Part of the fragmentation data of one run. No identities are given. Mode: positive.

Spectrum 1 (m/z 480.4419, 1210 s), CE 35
strong (>30%): 181.9556
medium (5-30%): 164.9321
weak (<5%): 136.0563 147.0202

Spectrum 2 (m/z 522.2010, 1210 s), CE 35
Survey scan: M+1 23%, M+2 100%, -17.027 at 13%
strong (>30%): 324.8318 342.6625
medium (5-30%): 162.8628 182.0989 303.9980 388.0818 399.4537 486.9653 503.8525 504.8196
weak (<5%): 253.1342 271.2405 281.2095 306.9634 327.2983 339.0500 378.2743 392.8561 423.7501 477.7838

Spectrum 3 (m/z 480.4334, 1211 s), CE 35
strong (>30%): 181.9925
medium (5-30%): 165.0199
weak (<5%): 136.0293 146.9164

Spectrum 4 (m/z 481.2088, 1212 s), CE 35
strong (>30%): 182.0152 182.9947
medium (5-30%): 165.1146 166.0887 351.9384 383.1553 437.1858 472.1839
weak (<5%): 136.1338 137.0308 148.0796 212.8588 260.1671 291.1197 301.0307 307.1732 308.7823 349.9391 369.2009 390.8918 420.7851 435.3556 440.0632 442.8875 451.1369 462.9638

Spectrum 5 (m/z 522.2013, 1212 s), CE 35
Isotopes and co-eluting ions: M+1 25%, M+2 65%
strong (>30%): 324.8799 342.3152 342.9622 504.4785
medium (5-30%): 182.1815
weak (<5%): 164.9790 171.1418 217.1311 269.0040 293.7787 322.1024 339.1780 341.1237 378.0208 388.1806 392.9223 403.6522 478.7440

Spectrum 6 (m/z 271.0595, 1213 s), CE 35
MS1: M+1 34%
strong (>30%): 153.0260 271.0597
medium (5-30%): 109.0161 145.0821 203.0003 211.1258 225.1258 229.0981 230.0438 243.0013 252.2614 253.1503
weak (<5%): 119.0193 120.9199 134.9753 146.9894 149.1016 153.9563 155.0476 161.0805 167.0770 169.0097 171.0921 181.0652 183.0181 189.1581 201.1192 210.2034 215.1572 223.1989 226.1853 227.1708 235.0818 243.9686 254.2521 261.8467

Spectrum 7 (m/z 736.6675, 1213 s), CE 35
strong (>30%): 321.8814 717.5847
medium (5-30%): 469.9099

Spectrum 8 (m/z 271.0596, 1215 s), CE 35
strong (>30%): 108.9442 152.9698 202.9293 229.0938 253.1549
medium (5-30%): 119.0716 145.0686 147.1445 153.9937 163.0613 174.9356 210.8885 225.0726 230.0574 235.1232 243.2153 252.0848
weak (<5%): 127.0712 139.0017 158.0604 175.9537 177.0500 187.0557 189.0674 197.2479 199.1974 203.8411 210.0069 211.9865 215.2474 223.1115 228.1216 234.1378 241.0781 247.2938 261.2017

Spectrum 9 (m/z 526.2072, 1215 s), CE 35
strong (>30%): 165.0031 182.0356 182.8351 365.0565 391.9968
medium (5-30%): 167.1367 304.1331 306.8648 334.1932 344.2162 350.0187 393.8915 397.3068 405.8577 436.1723 465.7479 467.2616 482.2233 495.7875 507.7438 516.9795
weak (<5%): 274.9623 436.7993 489.8558

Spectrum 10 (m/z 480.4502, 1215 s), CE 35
strong (>30%): 181.9739
medium (5-30%): 165.0413
weak (<5%): 135.9194 147.1039

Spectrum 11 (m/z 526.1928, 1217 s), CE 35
strong (>30%): 182.1304 182.9367 365.1702 396.8972 435.1235
medium (5-30%): 164.9689 184.1071 233.9341 345.2458 347.0486 391.8102 405.4821 406.3943 465.8310 490.0771

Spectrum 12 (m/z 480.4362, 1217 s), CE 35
strong (>30%): 182.0668
medium (5-30%): 164.9520
weak (<5%): 136.0594 147.0034 346.2203 348.4106 350.9816 391.3128 421.3074 462.2014

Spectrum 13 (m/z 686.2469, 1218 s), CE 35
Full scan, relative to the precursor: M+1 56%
strong (>30%): 324.9277 523.9254
medium (5-30%): 288.9413 342.9095 344.1785
weak (<5%): 321.0334 341.8970 431.2244 506.1339 522.2286 667.9967

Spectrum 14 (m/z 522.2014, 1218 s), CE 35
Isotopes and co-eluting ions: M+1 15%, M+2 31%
strong (>30%): 325.1693 326.0168 344.0765 389.4443 505.1805
medium (5-30%): 164.0854 183.0690 363.2159 399.3038 407.3594 424.9966 452.3327 506.0499

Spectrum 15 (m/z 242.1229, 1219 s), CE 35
strong (>30%): 182.9860 195.9672 223.9563
medium (5-30%): 164.0120 170.0314 177.9854 182.0939 184.9467 186.1560 197.1273 200.1191 200.9951 206.2271 207.1782 214.1055 225.0756
weak (<5%): 69.9422 85.0146 91.0617 95.0886 98.1207 112.1164 115.9959 121.0178 121.9148 129.9299 144.1480 145.1156 149.8963 151.9580 162.9111 171.1557 179.8997 188.8009 197.9782 212.0831

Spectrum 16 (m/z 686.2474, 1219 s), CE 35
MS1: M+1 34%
strong (>30%): 325.0327 342.7471 344.0688 523.5057 524.1315
medium (5-30%): 339.7621 495.4085 519.4535 668.0905
weak (<5%): 206.9530 223.2688 253.2928 270.7687 306.7668 308.9290 354.7049 431.0610 581.4644 669.4071

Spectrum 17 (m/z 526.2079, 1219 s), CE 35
strong (>30%): 182.1608 365.1855 507.9553
medium (5-30%): 184.2002 260.0249 326.0577 333.0078 334.0836 347.3307 349.8804 351.0922 382.3410 383.8851 395.7785 396.9059 419.9888 421.2578 427.9544 482.2700 490.2114
weak (<5%): 305.8167

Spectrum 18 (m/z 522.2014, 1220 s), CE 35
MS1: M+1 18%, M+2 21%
strong (>30%): 324.9424 325.8868 342.2036 343.0413 343.7105 505.1714
medium (5-30%): 182.0673 222.8303 307.8046 347.0885 377.1677 389.3743 455.1454 479.2982 487.2546
weak (<5%): 448.7861

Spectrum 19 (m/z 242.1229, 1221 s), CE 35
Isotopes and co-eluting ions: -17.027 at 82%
strong (>30%): 182.8977 223.9530
medium (5-30%): 93.0054 127.9475 168.0497 181.9414 185.1115 195.9596 197.0591 199.9764 214.0578 225.0834
weak (<5%): 79.8690 82.0989 83.9161 85.0866 108.9946 115.1371 126.0273 144.0256 151.8273 155.1010 158.1295 164.0612 169.9882 175.8455 189.0107 194.1049 199.0451 201.0605 205.0233 211.0988 214.8710 218.9421 226.9263 233.2041

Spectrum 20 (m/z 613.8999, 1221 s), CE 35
strong (>30%): 317.6739 439.7408 452.3175 482.0607 484.2556 595.1176
medium (5-30%): 234.9023

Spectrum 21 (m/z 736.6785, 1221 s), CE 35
strong (>30%): 393.7065 423.6766 565.5944 575.1435

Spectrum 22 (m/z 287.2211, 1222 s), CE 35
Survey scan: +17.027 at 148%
strong (>30%): 124.1611 125.0484 203.0552 224.9937 240.9681 251.1257 259.0999 269.0568
medium (5-30%): 104.9864 110.9014 150.9816 153.0487 161.1582 163.0767 171.1929 175.0525 184.9774 187.0613 190.9330 198.7680 207.0089 208.8975 212.9973 223.0208 227.2433 229.1532 241.9930 243.0023 245.1105 246.0101 257.1051 258.2898 268.2982 270.0166 272.1941 278.1144

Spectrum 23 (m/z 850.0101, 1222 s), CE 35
strong (>30%): 720.5842

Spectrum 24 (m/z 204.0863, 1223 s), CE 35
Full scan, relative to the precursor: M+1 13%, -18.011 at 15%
strong (>30%): 59.9069 114.0063 126.0118 144.9402 167.9831 186.0474
medium (5-30%): 84.0284 84.9923 95.8855 127.0490 137.9292 143.9021 156.0194 157.9948 161.0648 162.1684 162.9976 186.9785
weak (<5%): 67.9813 96.8760 98.0485 98.9577 109.1355 109.9809 115.9853 116.8756 120.8699 146.9537 148.1443 149.9901 160.0185 173.8892 176.1391 181.0093 183.0560

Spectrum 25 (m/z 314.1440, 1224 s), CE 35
strong (>30%): 116.9087 278.9393
medium (5-30%): 98.9842 278.0630 296.1795 297.0497
weak (<5%): 134.9568 152.1888 225.0612 251.1574 254.0840 255.1060 260.8130 268.2391 270.7844 273.1214 285.2558 286.2435 300.1100

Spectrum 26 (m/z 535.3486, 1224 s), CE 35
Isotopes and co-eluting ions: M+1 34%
strong (>30%): 281.1567 519.2723
medium (5-30%): 267.0374
weak (<5%): 249.1014 264.7814 282.9957 298.6997 391.1419 519.9468

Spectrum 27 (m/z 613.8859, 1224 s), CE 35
strong (>30%): 595.3214
medium (5-30%): 183.1108 355.1612 426.9976 450.4826 452.2335 483.9070 577.2838 596.2137 597.2055

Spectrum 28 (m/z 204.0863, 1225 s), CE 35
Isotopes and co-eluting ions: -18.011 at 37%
strong (>30%): 59.9358 114.0448 125.9480 145.0221 167.9778 185.9868 187.0640
medium (5-30%): 84.0383 84.9922 95.8978 127.0858 133.0152 138.0307 144.0025 149.9333 156.0313 162.1617 162.9929
weak (<5%): 82.9787 97.0207 98.0487 99.0337 109.0142 109.9964 122.0108 130.0109 140.0979 147.0627 147.9874 158.0186 160.1023 169.0498 174.0780 176.1413 183.0965 189.1771

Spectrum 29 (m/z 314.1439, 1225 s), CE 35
strong (>30%): 116.9345 278.8438
medium (5-30%): 98.9766 296.3271 297.1503
weak (<5%): 151.9799 242.9603 260.8282 268.0374 271.1889 276.1989 286.2150 300.1959

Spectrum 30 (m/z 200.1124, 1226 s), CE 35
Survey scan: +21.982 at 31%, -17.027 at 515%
strong (>30%): 181.9845
medium (5-30%): 83.0717 97.0888 121.8850 130.0045 135.9572 140.0181 152.0106 153.8830 158.0114 158.9522 164.0643 170.0109 172.1059 182.9379
weak (<5%): 68.9580 81.0245 83.8746 93.0667 95.9140 98.1058 102.1176 107.9495 109.9824 110.8702 112.1309 126.0763 128.9840 133.9543 138.0765 139.0838 142.1428 145.8954 156.1243 165.0431 191.2106

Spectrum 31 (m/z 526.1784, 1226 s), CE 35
strong (>30%): 182.1243 183.0533 348.0929 352.0925 365.2525 397.1026
medium (5-30%): 164.9322 272.0565 287.8060 319.3032 334.0596 350.2234 364.2155 373.8932 393.9812 428.0946 462.0891 489.5408 508.1174
weak (<5%): 277.0230

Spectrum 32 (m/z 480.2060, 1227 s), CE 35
strong (>30%): 182.0701
medium (5-30%): 165.0156
weak (<5%): 135.9615 147.0484

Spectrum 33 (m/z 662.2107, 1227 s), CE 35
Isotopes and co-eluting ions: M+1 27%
strong (>30%): 287.0240 305.0163 479.1136
medium (5-30%): 241.1015 259.0426 268.9592 303.0743 323.0649 333.0143 351.3167 388.9537 414.6823 433.0828 450.1487 450.8116 460.9232 478.3646 529.0278 591.1320 609.0962 626.3964
weak (<5%): 205.0086 290.9345 358.2039 362.2468 368.9058 397.0876 415.3177 462.3837 463.1104 491.4319 497.0025 505.2623 527.9957 607.9952 627.1313

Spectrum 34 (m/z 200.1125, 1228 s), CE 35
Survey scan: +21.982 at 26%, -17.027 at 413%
strong (>30%): 153.9699 181.9742 182.9883
medium (5-30%): 108.0045 110.8514 112.0793 121.9021 136.0502 151.9000 158.0716 158.9139 164.1269 170.0386 172.0880
weak (<5%): 69.9650 73.9426 81.0654 83.0030 84.0028 87.0529 87.9920 92.9872 95.8980 97.9340 99.0380 114.1295 123.1115 128.0614 129.1304 129.9290 134.0937 138.0080 140.8200 156.0512 179.2119 191.1770

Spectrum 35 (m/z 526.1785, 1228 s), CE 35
strong (>30%): 181.9966 351.9138 364.0954
medium (5-30%): 164.9688 183.1097 184.0238 244.3043 270.1584 271.8021 344.1350 345.7879 350.0448 365.1984 380.0116 391.2202 397.1304 419.7480 421.1436 421.7887 440.0092 480.2982 482.0723 490.0262 508.2048

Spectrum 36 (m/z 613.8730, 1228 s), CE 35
strong (>30%): 353.3680 355.1926 419.2509 452.2515 484.0755 539.1489 569.8599 596.0500

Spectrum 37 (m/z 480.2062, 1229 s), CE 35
strong (>30%): 181.9997
medium (5-30%): 164.9561
weak (<5%): 136.0722 146.9249

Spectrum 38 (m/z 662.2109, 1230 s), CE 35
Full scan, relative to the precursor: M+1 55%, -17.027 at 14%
strong (>30%): 287.1325 304.9910 322.8135 479.0400
medium (5-30%): 259.0561 269.0141 303.0998 322.1984 333.0804 388.9936 414.8524 432.9962 450.8319 461.1467 497.1104 590.9842 626.4570 645.0773
weak (<5%): 230.9620 246.0195 247.0187 251.1273 257.1823 261.3253 285.1594 340.8154 350.9328 431.9401 443.2484 477.8396 480.8276 500.0615 528.8165 532.9510 603.5948 608.7559

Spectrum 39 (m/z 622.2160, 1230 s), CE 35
strong (>30%): 322.8999 454.3259
medium (5-30%): 210.9457 254.9870 264.9279 268.8554 323.8058 396.7537 404.7181 418.7848 436.7178 585.9186 586.8268
weak (<5%): 229.0348 232.9426 247.0356 268.2520 286.8661 324.8228 340.2204 341.2670 343.7413 353.2045 386.9130 400.4805 414.9778 422.4261 423.1097 455.1028 472.7800 550.5326 556.1550 562.2267 568.7682 584.4737 604.1942

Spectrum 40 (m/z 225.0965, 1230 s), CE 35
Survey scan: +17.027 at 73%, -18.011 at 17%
strong (>30%): 206.9594 209.1116
medium (5-30%): 86.9282 104.9724 118.9101 208.2046
weak (<5%): 98.9708 112.9887 120.9403 127.1505 133.1176 137.0181 147.0662 151.1475 152.9970 161.0453 162.9428 165.0331 165.9412 168.9648 178.9374 182.9675 183.9512 189.0747 197.1300 210.9308 216.1658

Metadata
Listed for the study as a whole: Petroselinum crispum, blank sample
Instrument: LTQ-FT (Thermo Fisher Scientific)
Sample: treatment: greenhouse grown; tissue: shoot; organism: Petroselinum crispum; cultivar: Paramount
Dataset: LC-MS analysis of parsley
Accession: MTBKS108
